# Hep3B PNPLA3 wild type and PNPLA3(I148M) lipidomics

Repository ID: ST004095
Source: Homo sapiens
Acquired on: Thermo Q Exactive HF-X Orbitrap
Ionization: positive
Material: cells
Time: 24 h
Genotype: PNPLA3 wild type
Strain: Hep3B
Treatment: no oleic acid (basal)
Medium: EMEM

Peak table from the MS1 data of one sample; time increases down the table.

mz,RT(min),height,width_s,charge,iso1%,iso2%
311.258,7.57,1.6e6,13,1,21,-
793.501,7.57,1.1e6,7,1,41,15
815.484,7.57,6.4e5,7,1,56,15
606.449,7.59,1.1e6,15,1,34,10
650.475,7.63,1.8e6,17,1,35,-
814.559,7.63,1.2e6,13,1,48,-
860.544,7.71,1.3e6,6,1,54,-
538.387,7.71,1.3e6,7,1,26,5
580.434,7.71,9.2e5,14,1,37,7
886.559,7.82,2.5e6,7,1,57,17
387.290,7.83,8.2e5,7,1,32,-
869.532,7.83,5.6e5,6,1,46,16
337.274,7.86,1.0e6,8,1,22,-
836.543,7.88,2.5e6,7,1,54,18
819.517,7.88,6.5e5,8,1,48,20
862.559,7.89,5.7e5,7,1,57,23
778.513,8.03,5.8e5,6,1,43,23
661.528,8.12,1.1e6,13,1,43,10
824.543,8.20,1.4e6,7,1,53,14
325.273,8.20,6.9e5,9,1,23,-
822.564,8.23,1.1e6,14,1,46,-
798.564,8.25,3.5e6,20,1,47,-
886.559,8.25,3.3e6,6,1,60,19
385.273,8.25,1.9e6,11,1,31,-
387.289,8.25,1.2e6,6,1,24,-
862.559,8.25,1.1e6,12,1,51,16
869.532,8.25,7.4e5,6,1,65,13
852.554,8.34,2.6e6,12,1,53,18
676.491,8.35,2.2e6,27,1,43,10
800.576,8.35,7.7e5,23,1,41,-
874.543,8.35,7.6e5,6,1,52,12
772.550,8.35,6.9e5,20,1,44,-
719.570,8.35,6.3e5,18,1,46,-
597.488,8.37,6.1e5,6,1,44,-
776.576,8.40,7.2e5,26,-,-,-
664.491,8.46,1.2e6,15,1,43,-
774.504,8.47,1.9e6,15,1,52,-
687.543,8.47,9.2e5,20,1,34,-
522.392,8.49,7.7e5,10,1,37,-
788.545,8.49,5.8e5,13,1,53,-
850.251,8.50,9.5e5,6,1,86,73
680.577,8.55,5.3e5,18,1,37,-
717.554,8.56,2.5e6,11,1,48,-
429.373,8.56,1.9e6,7,-,-,-
430.380,8.56,1.7e6,8,1,32,7
448.391,8.56,1.2e6,7,1,34,-
469.365,8.56,1.1e6,7,1,48,-
710.475,8.58,4.2e6,6,1,42,12
271.151,8.59,8.1e5,75,-,-,-
679.575,8.61,1.2e6,21,-,-,-
659.600,8.64,8.2e5,25,-,-,-
698.512,8.64,6.6e5,18,1,44,-
888.575,8.65,1.1e6,7,1,64,-
657.593,8.68,5.9e6,25,1,46,-
828.553,8.68,4.4e6,15,1,52,-
817.498,8.70,2.2e6,7,1,48,15
639.582,8.70,1.3e6,26,-,-,-
724.528,8.70,8.3e5,19,-,-,-
520.433,8.70,6.8e5,10,1,37,-
313.273,8.72,6.6e6,7,1,21,2
795.516,8.72,4.1e6,6,1,54,15
690.506,8.72,2.2e6,42,-,-,-
777.507,8.72,5.6e5,7,-,-,-
668.464,8.72,5.6e5,7,1,42,-
1022.662,8.73,7.0e5,7,1,56,21
1169.715,8.73,5.3e5,7,1,59,-
800.520,8.74,4.9e6,18,1,54,20
798.564,8.74,3.0e6,12,1,45,-
498.451,8.74,1.1e6,8,1,31,-
758.473,8.74,1.1e6,8,1,48,-
786.507,8.74,5.3e5,9,1,51,-
595.472,8.76,1.2e6,8,1,35,-
674.619,8.76,8.2e5,25,-,-,-
874.543,8.78,4.2e6,6,1,48,23
597.487,8.78,4.0e6,5,1,36,10
640.585,8.78,7.0e5,24,-,-,-
816.493,8.78,5.6e5,16,-,-,-
879.499,8.78,5.2e5,5,1,51,-
857.517,8.79,1.3e6,6,1,63,-
691.510,8.79,9.7e5,41,-,-,-
566.454,8.81,3.3e6,17,1,34,8
804.522,8.81,8.5e5,8,-,-,-
902.817,8.82,5.4e6,3,1,68,-
854.569,8.82,5.0e6,11,1,57,24
876.801,8.82,4.2e6,5,-,-,-
760.583,8.82,1.9e6,7,1,39,-
850.785,8.82,1.8e6,4,-,-,-
637.624,8.82,1.4e6,25,1,42,-
285.242,8.82,6.9e5,16,-,-,-
721.501,8.85,7.7e5,9,1,36,-
738.529,8.87,1.4e6,8,1,45,-
726.506,8.87,7.5e5,35,-,-,-
843.514,8.88,7.0e6,11,1,50,17
781.544,8.88,4.4e6,25,1,21,4
803.521,8.88,3.2e6,10,-,-,-
722.533,8.88,2.3e6,12,-,-,-
859.482,8.88,1.2e6,11,1,53,-
883.533,8.88,9.6e5,8,1,46,-
1659.086,8.88,9.2e5,7,1,95,64
649.519,8.88,9.1e5,10,1,43,-
